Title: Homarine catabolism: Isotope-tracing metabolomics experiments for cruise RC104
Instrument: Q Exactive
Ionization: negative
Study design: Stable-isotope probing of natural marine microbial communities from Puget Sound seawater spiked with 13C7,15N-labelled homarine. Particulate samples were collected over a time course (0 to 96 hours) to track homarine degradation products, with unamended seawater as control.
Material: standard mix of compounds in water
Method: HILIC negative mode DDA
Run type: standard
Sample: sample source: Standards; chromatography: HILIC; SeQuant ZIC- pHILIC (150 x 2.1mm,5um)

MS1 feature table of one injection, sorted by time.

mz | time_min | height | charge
211.786 | 8.88 | 1.2e4 | -
88.003 | 8.88 | 9.6e3 | -
61.036 | 8.90 | 4.0e4 | -
61.115 | 8.90 | 2.1e4 | -
158.955 | 8.90 | 1.5e4 | -
116.034 | 8.90 | 1.5e4 | -
134.894 | 8.92 | 2.7e4 | -
168.835 | 8.92 | 2.5e4 | -
119.946 | 8.92 | 1.5e4 | -
143.034 | 8.92 | 1.4e4 | -
61.017 | 8.95 | 4.9e4 | -
170.832 | 8.95 | 3.3e4 | -
208.934 | 8.95 | 2.2e4 | -
159.067 | 8.95 | 2.1e4 | -
172.829 | 8.95 | 1.9e4 | -
92.959 | 8.95 | 1.8e4 | -
124.000 | 8.95 | 1.3e4 | -
100.970 | 8.95 | 1.2e4 | -
145.051 | 8.97 | 6.1e4 | -
92.024 | 8.97 | 6.0e4 | -
123.055 | 8.97 | 4.7e4 | -
148.051 | 8.97 | 4.4e4 | -
134.035 | 8.97 | 3.9e4 | -
105.045 | 8.97 | 3.8e4 | -
131.035 | 8.97 | 3.7e4 | -
121.051 | 8.97 | 3.3e4 | -
134.865 | 8.97 | 3.2e4 | -
107.024 | 8.97 | 3.0e4 | -
150.066 | 8.97 | 2.9e4 | -
147.067 | 8.97 | 2.5e4 | -
186.078 | 8.97 | 2.1e4 | -
93.008 | 8.97 | 1.6e4 | -
113.034 | 8.97 | 1.6e4 | -
90.009 | 8.97 | 1.4e4 | -
149.046 | 8.97 | 9.9e3 | -
119.034 | 8.99 | 5.4e4 | -
136.862 | 8.99 | 3.1e4 | -
146.960 | 8.99 | 2.1e4 | -
112.050 | 8.99 | 1.3e4 | -
164.034 | 8.99 | 1.3e4 | -
61.115 | 9.02 | 8.0e4 | -
61.017 | 9.02 | 7.9e4 | -
134.864 | 9.02 | 6.4e4 | -
211.279 | 9.02 | 3.8e4 | -
216.072 | 9.02 | 3.5e4 | -
125.898 | 9.02 | 2.5e4 | -
94.963 | 9.02 | 1.2e4 | -
93.000 | 9.02 | 1.2e4 | -
187.108 | 9.04 | 3.0e4 | -
212.132 | 9.04 | 2.5e4 | -
117.055 | 9.06 | 3.4e4 | -
235.953 | 9.06 | 2.8e4 | -
166.035 | 9.06 | 1.2e4 | -
186.113 | 9.08 | 6.8e4 | -
142.086 | 9.08 | 5.1e4 | -
145.051 | 9.10 | 3.5e4 | -
121.040 | 9.10 | 1.1e4 | -
186.061 | 9.13 | 4.0e4 | -
168.051 | 9.13 | 3.2e4 | -
61.001 | 9.15 | 5.5e4 | -
136.862 | 9.15 | 2.1e4 | -
244.052 | 9.15 | 1.9e4 | -
194.905 | 9.15 | 1.1e4 | -
61.017 | 9.21 | 5.1e4 | -
278.037 | 9.21 | 1.8e4 | -
61.004 | 9.23 | 1.7e4 | -
260.039 | 9.23 | 1.7e4 | -
61.017 | 9.25 | 6.0e4 | -
212.017 | 9.25 | 3.0e4 | -
336.327 | 9.25 | 1.3e4 | -
149.027 | 9.25 | 1.2e4 | -
220.046 | 9.29 | 6.8e4 | -
176.817 | 9.29 | 1.1e4 | -
171.102 | 9.29 | 1.1e4 | -
172.957 | 9.31 | 8.8e4 | -
202.048 | 9.31 | 4.3e4 | -
121.051 | 9.31 | 4.2e4 | -
107.043 | 9.31 | 2.6e4 | -
186.078 | 9.31 | 2.6e4 | -
108.055 | 9.31 | 2.2e4 | -
96.959 | 9.31 | 1.8e4 | -
107.049 | 9.31 | 1.8e4 | -
160.949 | 9.31 | 1.7e4 | -
115.006 | 9.31 | 1.1e4 | -
123.019 | 9.31 | 1.0e4 | -
114.901 | 9.34 | 2.2e4 | -
212.026 | 9.34 | 2.1e4 | -
157.011 | 9.34 | 1.7e4 | -
94.963 | 9.34 | 1.6e4 | -
161.045 | 9.36 | 1.2e4 | -
149.962 | 9.36 | 1.2e4 | -
78.966 | 9.36 | 1.1e4 | -
287.077 | 9.38 | 2.8e4 | -
100.003 | 9.38 | 1.0e4 | -
215.092 | 9.40 | 2.0e4 | -
154.035 | 9.40 | 1.8e4 | -
114.985 | 9.40 | 1.2e4 | -
174.940 | 9.40 | 1.0e4 | -
61.017 | 9.42 | 7.8e4 | -
172.046 | 9.42 | 3.2e4 | -
